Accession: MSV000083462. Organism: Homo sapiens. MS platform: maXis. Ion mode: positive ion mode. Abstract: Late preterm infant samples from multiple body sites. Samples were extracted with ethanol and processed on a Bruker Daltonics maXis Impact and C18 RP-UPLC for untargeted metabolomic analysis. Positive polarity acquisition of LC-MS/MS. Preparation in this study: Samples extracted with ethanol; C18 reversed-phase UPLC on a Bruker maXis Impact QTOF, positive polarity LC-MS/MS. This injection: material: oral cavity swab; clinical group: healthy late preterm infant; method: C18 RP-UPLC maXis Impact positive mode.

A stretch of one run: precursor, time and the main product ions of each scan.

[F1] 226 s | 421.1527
'105.0330','10.2'
'149.0595','16.5'
'179.0004','4.5'
'211.0653','13.1'
'211.0957','5.6'
'215.0222','11.2'
'217.0727','4.8'
'229.0732','42.1'
'230.0767','4.2'
'233.0727','5.6'
'247.0843','100.0'
'248.0904','8.3'
'419.2065','7.9'
'421.1541','14.9'

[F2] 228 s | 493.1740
'151.0382','5.5'
'251.1605','16.9'
'257.1022','4.3'
'265.1405','4.3'
'267.1207','14.6'
'267.1542','5.8'
'273.1017','4.5'
'281.1314','4.3'
'281.1704','9.1'
'283.0849','16.2'
'283.1495','6.2'
'285.0642','6.3'
'301.0948','100.0'
'302.0988','17.3'
'303.0285','6.0'
'319.1058','35.0'
'320.1065','4.1'

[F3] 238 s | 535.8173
'89.0590','58.2'
'124.0814','29.1'
'125.0898','22.0'
'133.0858','100.0'
'134.0853','19.3'
'144.0786','24.7'
'155.1080','16.2'
'166.0878','33.9'
'177.1140','53.6'
'221.1436','16.4'
'233.0692','17.3'
'259.0871','29.9'
'267.1528','23.5'
'275.0614','16.4'
'277.0962','47.2'
'281.1702','28.1'
'295.1079','18.5'
'295.1487','32.4'
'317.0880','22.5'
'323.1518','26.6'
'323.1839','18.1'
'325.1322','24.1'
'331.1555','15.8'
'333.0660','20.2'
'337.1042','81.5'
'338.1075','26.6'
'533.2772','31.8'
'534.2881','17.5'

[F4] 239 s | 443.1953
'149.0605','5.6'
'223.0604','7.3'
'233.0783','51.1'
'234.0796','5.9'
'237.1114','6.4'
'241.0742','27.9'
'259.0848','75.7'
'260.0873','7.8'
'277.0961','100.0'
'278.0977','12.6'
'295.1045','8.1'
'441.2066','4.9'
'441.2533','4.7'
'443.1920','13.4'

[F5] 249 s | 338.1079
'105.0340','35.5'
'125.0953','14.9'
'137.0942','20.6'
'151.0362','20.6'
'153.0936','16.3'
'179.0012','16.8'
'197.0098','18.3'
'215.0225','54.8'
'267.0522','27.6'
'301.0889','20.8'
'335.1774','29.3'
'336.1866','50.1'
'338.1099','100.0'

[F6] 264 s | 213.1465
'77.0389','6.1'
'95.0500','10.4'
'105.0334','100.0'
'105.0709','5.9'
'106.0368','13.4'
'149.0598','49.3'
'150.0634','4.5'

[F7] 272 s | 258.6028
'95.0491','4.2'
'105.0337','100.0'
'106.0369','9.9'
'160.9911','8.6'
'163.0753','32.9'
'164.0789','5.1'
'179.0009','22.3'
'197.0115','31.2'
'215.0226','49.7'
'216.0266','5.1'
'233.0325','4.0'

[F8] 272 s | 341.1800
'105.0336','100.0'
'131.0018','5.6'
'133.0984','4.0'
'135.0795','4.7'
'139.0756','5.6'
'149.0113','7.1'
'150.9834','7.6'
'151.1123','5.5'
'161.0665','4.2'
'163.0749','84.6'
'164.0793','6.0'
'197.0147','7.9'
'209.0243','7.5'
'213.1138','4.2'
'215.0216','12.5'
'247.0835','7.1'
'253.0121','6.1'
'271.1254','4.3'

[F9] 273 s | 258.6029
'95.0492','5.3'
'105.0336','100.0'
'106.0367','10.1'
'160.9912','6.6'
'163.0749','37.5'
'164.0789','5.7'
'179.0007','16.5'
'197.0115','30.8'
'215.0221','47.6'
'216.0249','4.8'

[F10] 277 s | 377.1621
'105.0334','23.7'
'145.0703','6.3'
'157.0513','4.1'
'160.9907','9.9'
'179.0020','23.6'
'191.0587','10.3'
'197.0120','41.6'
'197.0834','23.0'
'206.0881','12.2'
'209.0681','10.2'
'215.0221','66.6'
'216.0253','6.0'
'255.0538','5.2'
'258.1010','100.0'
'259.1033','5.0'
'277.0737','9.4'
'295.0851','49.0'
'296.0883','6.4'
'313.0960','26.6'
'314.0990','4.5'

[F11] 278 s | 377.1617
'105.0338','26.2'
'145.0694','10.2'
'149.0597','5.4'
'160.9908','8.5'
'173.0474','4.9'
'179.0013','30.6'
'189.0432','4.1'
'191.0588','11.3'
'197.0120','43.7'
'197.0829','24.5'
'198.0152','5.3'
'206.0870','16.2'
'209.0676','12.4'
'215.0219','74.1'
'216.0252','5.1'
'255.0530','5.2'
'258.1012','100.0'
'259.1039','5.9'
'277.0752','11.9'
'289.1328','4.9'
'295.0854','54.8'
'296.0892','7.1'
'313.0947','28.0'
'375.1765','4.2'

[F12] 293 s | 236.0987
'95.0496','6.1'
'97.1013','7.0'
'105.0343','100.0'
'130.9995','10.1'
'149.0113','11.4'
'153.0197','13.0'
'154.0232','6.3'
'155.0407','11.2'
'159.0323','6.1'
'163.0740','21.6'
'165.0220','8.6'
'171.0316','31.7'
'173.0275','5.4'
'183.0339','11.2'
'183.0700','5.3'
'187.0260','6.8'
'189.0428','63.3'
'191.0409','9.9'
'193.0373','5.9'
'199.0650','5.9'
'201.0427','19.0'
'207.0542','12.7'
'209.0491','14.0'
'215.0287','5.6'
'215.0603','8.9'
'217.0741','9.3'
'227.0591','74.1'
'228.0600','7.0'
'231.0438','5.6'
'233.0691','5.7'

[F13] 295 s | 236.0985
'91.0567','5.1'
'105.0336','100.0'
'163.0755','19.4'
'171.0320','14.7'
'189.0421','10.7'
'215.0213','6.2'
'227.0610','6.6'

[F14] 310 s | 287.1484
'95.0854','10.9'
'98.0977','10.2'
'105.0345','8.2'
'105.0701','8.1'
'113.0597','100.0'
'114.0613','6.2'
'137.0566','5.5'
'147.1174','6.0'
'188.2025','6.2'
'197.0115','8.1'
'215.0216','12.5'
'228.2298','21.1'
'229.2339','9.9'

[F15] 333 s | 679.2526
'337.1049','60.4'
'338.1085','11.6'
'365.1364','100.0'
'366.1392','25.6'
'385.1911','6.9'
'677.3851','4.2'

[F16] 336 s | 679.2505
'335.2161','5.3'
'337.1048','57.0'
'338.1111','14.6'
'363.1777','5.0'
'365.1353','100.0'
'366.1412','18.9'

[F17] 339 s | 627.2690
'125.0966','5.8'
'151.1122','3.5'
'171.1031','3.8'
'189.1130','3.6'
'213.1140','18.2'
'214.1133','3.5'
'227.1269','42.0'
'228.1326','7.2'
'229.1398','3.4'
'231.0548','5.7'
'245.0692','9.9'
'249.0622','5.2'
'263.0781','13.6'
'279.2349','3.5'
'283.1538','4.3'
'287.0815','5.2'
'301.0965','6.2'
'337.1025','5.7'
'401.1435','8.2'
'402.1538','3.9'
'407.0554','4.4'
'415.1645','6.1'
'439.1656','40.4'
'440.1671','10.5'
'453.1781','19.5'
'454.1899','4.5'
'457.1739','48.5'
'458.1819','7.4'
'471.1901','10.3'
'472.1970','5.8'
'624.0349','27.1'
'624.3052','5.6'
'624.3475','4.2'
'625.0387','3.9'
'625.3243','9.2'
'627.2703','100.0'

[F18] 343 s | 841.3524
'131.0855','1.4'
'195.1151','1.7'
'221.1339','2.7'
'279.1744','5.3'
'280.1766','2.3'
'339.1930','7.5'
'340.1989','2.6'
'357.2082','1.4'
'370.1931','1.5'
'399.2205','1.8'
'409.1664','1.5'
'481.2240','2.3'
'541.2383','2.4'
'601.2599','4.6'
'661.2820','5.7'
'662.2856','1.6'
'721.3037','13.6'
'722.3074','5.5'
'723.3003','1.4'
'781.3286','32.9'
'782.3350','15.5'
'783.3301','3.6'
'838.4689','1.4'
'841.3483','100.0'

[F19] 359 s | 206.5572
'56.9679','5.5'
'77.0388','24.4'
'95.0493','28.0'
'105.0360','100.0'
'106.0389','4.6'
'132.9711','4.3'
'150.9829','10.0'
'160.9899','23.7'
'168.9932','4.7'
'179.0010','41.7'
'197.0119','95.2'
'198.0147','8.5'

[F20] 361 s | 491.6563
'105.0337','39.8'
'149.0597','62.7'
'150.0630','6.4'
'197.0123','6.4'
'215.0224','10.6'
'267.0538','6.6'
'285.0647','8.8'
'334.0970','100.0'
'335.0995','11.5'
'371.0807','12.7'
'389.0909','9.3'
'475.1073','30.0'
'476.1108','8.2'

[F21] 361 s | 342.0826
'95.0488','6.1'
'105.0339','100.0'
'106.0374','7.6'
'149.0601','64.4'
'150.0622','6.3'
'150.9838','18.1'
'163.0746','12.7'
'168.9935','8.1'
'195.0103','9.8'
'212.9839','17.2'
'230.9948','5.9'
'238.9997','20.9'
'265.0141','4.0'
'283.0268','21.2'

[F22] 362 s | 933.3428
'469.0483','7.6'
'619.2264','100.0'
'620.2297','35.8'
'621.2279','10.7'
'637.2374','10.6'

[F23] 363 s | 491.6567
'105.0336','38.7'
'149.0598','60.9'
'150.0633','6.7'
'197.0124','6.9'
'215.0228','10.2'
'267.0537','6.2'
'285.0644','8.2'
'334.0969','100.0'
'335.1000','11.9'
'371.0809','12.8'
'389.0915','9.1'
'475.1075','28.3'
'476.1106','7.6'

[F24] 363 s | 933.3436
'469.0480','8.5'
'619.2264','100.0'
'620.2292','34.0'
'621.2276','11.4'
'637.2366','11.3'

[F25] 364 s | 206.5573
'56.9704','4.1'
'77.0397','17.6'
'95.0500','33.5'
'105.0351','100.0'
'106.0368','6.2'
'117.0028','5.9'
'149.0595','4.2'
'150.9819','6.3'
'160.9914','22.5'
'168.9966','5.5'
'179.0012','40.8'
'180.0061','5.9'
'197.0117','83.4'
'198.0158','4.9'

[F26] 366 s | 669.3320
'355.2159','10.2'
'373.2267','100.0'
'374.2303','16.7'
'391.2366','32.1'
'392.2413','5.2'
'669.3343','16.5'

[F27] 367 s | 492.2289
'104.1077','7.9'
'105.0335','49.3'
'149.0598','77.7'
'150.0633','10.6'
'184.0742','18.5'
'197.0122','5.1'
'215.0199','8.2'
'267.0513','5.1'
'285.0651','13.8'
'326.1656','4.2'
'334.0963','100.0'
'335.1020','9.7'
'335.1689','6.2'
'337.1113','4.2'
'345.0631','4.3'
'355.2168','12.5'
'371.0827','15.2'
'372.0854','5.1'
'373.2262','20.5'
'374.2296','5.9'
'389.0916','11.0'
'391.2430','4.8'
'475.1072','20.0'
'476.1045','6.3'
'489.2779','6.7'

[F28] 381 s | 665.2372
'337.1053','69.2'
'338.1086','10.0'
'351.1205','100.0'
'352.1239','19.7'

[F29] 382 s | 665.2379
'337.1056','69.3'
'338.1098','13.6'
'351.1205','100.0'
'352.1238','18.6'

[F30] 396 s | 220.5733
'77.0393','14.5'
'95.0490','13.0'
'105.0347','85.1'
'106.0400','8.9'
'119.0526','4.6'
'150.9835','21.6'
'160.9908','21.2'
'168.9925','6.0'
'179.0014','37.8'
'197.0124','69.3'
'198.0158','7.4'
'215.0228','100.0'
'216.0269','15.3'
